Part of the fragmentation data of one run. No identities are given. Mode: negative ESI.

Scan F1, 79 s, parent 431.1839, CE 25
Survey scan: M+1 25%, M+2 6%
TALL (over 30%): 138.841, 301.209, 301.243

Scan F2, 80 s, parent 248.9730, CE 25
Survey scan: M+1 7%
TALL (over 30%): 248.973
SHORT (up to 5%): 112.985, 151.025

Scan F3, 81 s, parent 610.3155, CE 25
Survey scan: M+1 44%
TALL (over 30%): 281.227, 325.218, 550.294
MEDIUM (5 to 30%): 189.164, 224.068, 227.180, 242.079, 301.208
SHORT (up to 5%): 587.691

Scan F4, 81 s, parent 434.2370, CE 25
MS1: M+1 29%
TALL (over 30%): 434.237
SHORT (up to 5%): 124.007, 126.002, 226.743, 301.228, 311.708, 384.218

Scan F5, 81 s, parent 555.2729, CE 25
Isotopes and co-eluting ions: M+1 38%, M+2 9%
TALL (over 30%): 283.243, 327.233, 555.278
MEDIUM (5 to 30%): 152.995, 301.225, 487.340
SHORT (up to 5%): 148.150, 271.097, 276.216, 283.097

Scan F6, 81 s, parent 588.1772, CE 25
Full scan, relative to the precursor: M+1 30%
TALL (over 30%): 115.919, 158.974, 301.216, 302.218, 528.303
MEDIUM (5 to 30%): 105.852, 110.939, 303.225

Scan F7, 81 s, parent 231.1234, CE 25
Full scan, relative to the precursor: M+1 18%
TALL (over 30%): 231.123
MEDIUM (5 to 30%): 75.007
SHORT (up to 5%): 99.925, 115.920, 121.994, 187.941, 226.842, 226.865

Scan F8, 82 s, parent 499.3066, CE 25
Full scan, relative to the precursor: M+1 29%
TALL (over 30%): 499.306
SHORT (up to 5%): 124.834, 227.905, 301.216, 302.221

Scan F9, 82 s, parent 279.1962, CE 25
TALL (over 30%): 115.919, 179.107, 242.960, 261.186, 279.196
MEDIUM (5 to 30%): 99.925, 116.927, 135.117, 159.046, 168.052, 189.057, 212.950, 217.196, 219.068

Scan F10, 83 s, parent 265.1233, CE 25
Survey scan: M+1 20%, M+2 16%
TALL (over 30%): 265.123
SHORT (up to 5%): 96.959, 110.938, 112.985, 124.007, 144.894, 163.047, 221.153, 221.188, 247.113

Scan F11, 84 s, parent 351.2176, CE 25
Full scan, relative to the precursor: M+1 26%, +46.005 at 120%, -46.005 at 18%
TALL (over 30%): 301.213, 351.217
MEDIUM (5 to 30%): 106.847, 110.933, 115.919

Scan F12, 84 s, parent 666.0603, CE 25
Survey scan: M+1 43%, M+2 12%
TALL (over 30%): 666.060
SHORT (up to 5%): 227.869, 301.220, 636.058

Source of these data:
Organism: Mus musculus
Instrument: Thermo Q Exactive Plus Orbitrap
Study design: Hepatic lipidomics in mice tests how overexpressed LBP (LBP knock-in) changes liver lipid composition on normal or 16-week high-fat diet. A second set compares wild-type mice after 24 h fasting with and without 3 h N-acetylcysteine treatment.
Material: liver
Time: 3 h NAC
Genotype: wild type
Method: negative mode, reversed phase C18
Treatment: 24 h fasting then N-acetylcysteine
Study: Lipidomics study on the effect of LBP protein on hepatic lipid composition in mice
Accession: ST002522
